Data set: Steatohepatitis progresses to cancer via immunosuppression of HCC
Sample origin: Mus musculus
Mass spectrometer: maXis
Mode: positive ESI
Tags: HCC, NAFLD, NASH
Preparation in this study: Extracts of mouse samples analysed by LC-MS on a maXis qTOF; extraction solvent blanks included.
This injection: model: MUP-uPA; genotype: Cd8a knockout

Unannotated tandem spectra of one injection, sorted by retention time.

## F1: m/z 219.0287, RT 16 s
(219.0279 100)
(149.9953 34)
(104.1078 25)
(177.0609 12)
(159.0511 10)
(96.9278 7)
(150.0166 6)
(151.9539 5)
(117.0393 4)
(87.9774 4)

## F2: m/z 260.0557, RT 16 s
(260.0547 100)
(122.9253 14)
(192.0193 8)
(134.0206 7)
(80.9478 6)
(191.0521 3)
(214.0058 3)
(150.0203 3)
(173.0454 3)
(104.1079 3)

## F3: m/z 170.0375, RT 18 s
(170.0383 100)
(152.0338 24)
(153.1028 7)
(152.0673 4)
(151.0891 3)
(124.0887 3)
(100.0767 3)
(97.0776 3)
(111.0955 3)
(112.0876 2)

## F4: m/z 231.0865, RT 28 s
(231.0860 100)
(84.0454 10)
(86.0979 10)
(214.1117 8)
(120.0638 8)
(88.0752 7)
(114.0946 7)
(170.1197 6)
(137.0388 6)
(132.1054 6)

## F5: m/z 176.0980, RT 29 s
(159.0775 100)
(176.0953 63)
(130.0521 22)
(84.0439 19)
(130.0866 15)
(113.0701 14)
(118.0886 11)
(167.0343 7)
(109.0718 6)
(129.1006 6)

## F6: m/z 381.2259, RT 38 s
(204.0876 100)
(250.1308 60)
(186.0771 42)
(138.0545 26)
(126.0554 21)
(144.0654 17)
(168.0673 12)
(120.0816 10)
(205.0944 7)
(339.2271 6)

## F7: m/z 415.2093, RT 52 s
(250.1288 100)
(204.0894 99)
(186.0789 51)
(138.0571 33)
(144.0677 31)
(168.0683 30)
(205.0916 27)
(166.0876 23)
(137.0448 16)
(126.0585 11)

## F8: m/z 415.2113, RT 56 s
(204.0887 100)
(250.1296 97)
(138.0563 48)
(126.0561 44)
(186.0780 42)
(144.0668 41)
(168.0655 21)
(137.0494 20)
(205.0958 10)
(302.0977 9)

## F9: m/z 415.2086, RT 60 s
(204.0896 100)
(250.1315 75)
(138.0557 42)
(144.0675 30)
(137.0475 29)
(126.0591 26)
(168.0676 24)
(186.0787 22)
(120.0831 10)
(251.1346 10)

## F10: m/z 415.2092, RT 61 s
(204.0870 100)
(250.1312 78)
(137.0490 54)
(186.0774 51)
(138.0560 47)
(168.0677 41)
(126.0585 38)
(166.0869 29)
(272.1138 22)
(144.0668 21)

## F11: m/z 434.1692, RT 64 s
(137.0469 100)
(269.0906 15)
(434.1676 10)
(138.0517 9)
(166.0882 5)
(153.0425 5)
(404.2141 3)
(152.0579 3)
(145.0513 3)
(169.0980 3)

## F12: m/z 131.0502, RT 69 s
(103.0554 100)
(131.0488 50)
(86.0970 26)
(84.9585 16)
(84.0434 6)

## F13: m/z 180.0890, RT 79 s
(180.0899 100)
(98.9742 9)
(108.0435 8)
(118.0287 7)
(153.1309 7)
(156.0838 7)
(145.0573 6)
(117.0619 6)
(123.0546 6)
(149.1145 6)

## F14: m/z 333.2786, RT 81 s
(166.0889 100)
(120.0813 61)
(167.0889 33)
(331.2597 22)
(333.2780 19)
(201.1282 17)
(132.1025 16)
(185.1325 12)
(229.1232 12)
(199.1513 12)

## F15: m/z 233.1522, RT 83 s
(233.1544 100)
(132.1048 17)
(187.1473 14)
(87.1014 14)
(88.0410 13)
(180.0016 12)
(171.1470 12)
(187.1108 11)
(176.0330 11)
(185.9750 11)

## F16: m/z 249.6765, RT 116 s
(86.0964 100)
(199.1838 59)
(227.1791 31)
(175.1202 29)
(200.1829 13)
(116.0694 10)
(87.1002 9)
(140.0824 8)
(248.1079 7)
(185.0714 7)

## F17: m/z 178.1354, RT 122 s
(178.1357 100)
(160.0765 11)
(112.0860 1)
(86.9720 1)
(138.1020 1)
(119.0488 1)
(166.0657 1)
(97.0234 1)
(120.0846 1)
(133.0871 1)

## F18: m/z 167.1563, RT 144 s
(167.1568 100)
(138.1168 11)
(137.1088 5)
(149.1079 5)
(120.0876 4)
(151.0842 3)
(162.0045 2)
(139.0400 2)
(147.0431 2)
(84.9594 2)

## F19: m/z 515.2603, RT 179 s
(515.2617 100)
(120.0819 37)
(251.1229 32)
(279.1183 20)
(104.0537 18)
(229.1584 15)
(350.1581 12)
(201.1232 12)
(136.0770 11)
(86.0962 11)

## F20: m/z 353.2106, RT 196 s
(139.0507 100)
(353.2090 74)
(134.0989 43)
(170.0318 11)
(142.0341 10)
(121.0408 10)
(289.0999 10)
(351.1782 10)
(140.0535 9)
(299.2100 9)

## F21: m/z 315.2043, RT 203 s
(237.1615 100)
(255.1719 71)
(168.1406 57)
(315.2065 30)
(194.1557 26)
(212.1699 20)
(229.1580 20)
(220.1391 10)
(83.0837 10)
(126.0940 9)

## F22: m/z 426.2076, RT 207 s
(180.1041 100)
(305.1890 69)
(306.1923 13)
(424.1841 10)
(181.1065 8)
(120.0816 4)
(126.0922 4)
(426.2138 3)
(424.2582 3)
(371.2569 3)

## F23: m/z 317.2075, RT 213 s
(192.1044 100)
(317.2078 82)
(297.1876 73)
(297.2216 66)
(133.1045 64)
(209.1104 64)
(195.1200 60)
(315.2077 59)
(220.0676 58)
(86.0939 56)

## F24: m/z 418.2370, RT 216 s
(416.2530 100)
(398.1754 96)
(402.2078 93)
(416.2146 80)
(116.0731 76)
(255.1180 74)
(194.1142 67)
(304.1760 64)
(295.1652 59)
(183.1214 58)

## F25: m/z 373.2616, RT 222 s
(373.2572 100)
(144.0818 98)
(371.2605 93)
(353.2480 49)
(275.1693 41)
(274.1936 39)
(161.1349 25)
(213.1673 21)
(356.2297 21)
(161.1075 20)

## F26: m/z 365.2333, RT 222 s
(254.2048 100)
(329.2075 90)
(347.2197 80)
(311.2277 67)
(330.2124 61)
(283.1707 56)
(159.1198 54)
(253.1945 52)
(349.2025 48)
(167.1056 47)

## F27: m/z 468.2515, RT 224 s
(344.1749 100)
(468.2510 92)
(285.1605 35)
(345.1824 13)
(466.2840 11)
(86.0954 10)
(343.1673 10)
(466.2372 9)
(271.1467 7)
(449.2472 7)

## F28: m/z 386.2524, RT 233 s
(371.2598 100)
(353.2422 39)
(369.2494 33)
(229.1570 29)
(197.1375 29)
(335.2378 26)
(185.1336 18)
(171.1109 18)
(275.1757 17)
(384.2581 17)

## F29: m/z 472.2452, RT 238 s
(180.1033 100)
(472.2438 95)
(303.1723 57)
(451.1719 56)
(347.1649 47)
(120.0818 24)
(227.1780 22)
(470.2732 22)
(470.3205 21)
(245.1898 20)

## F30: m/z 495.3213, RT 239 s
(213.1245 100)
(184.0757 11)
(495.3212 10)
(493.3257 7)
(312.1945 6)
(190.0889 6)
(414.2372 6)
(86.0963 5)
(116.0727 5)
(120.0830 5)
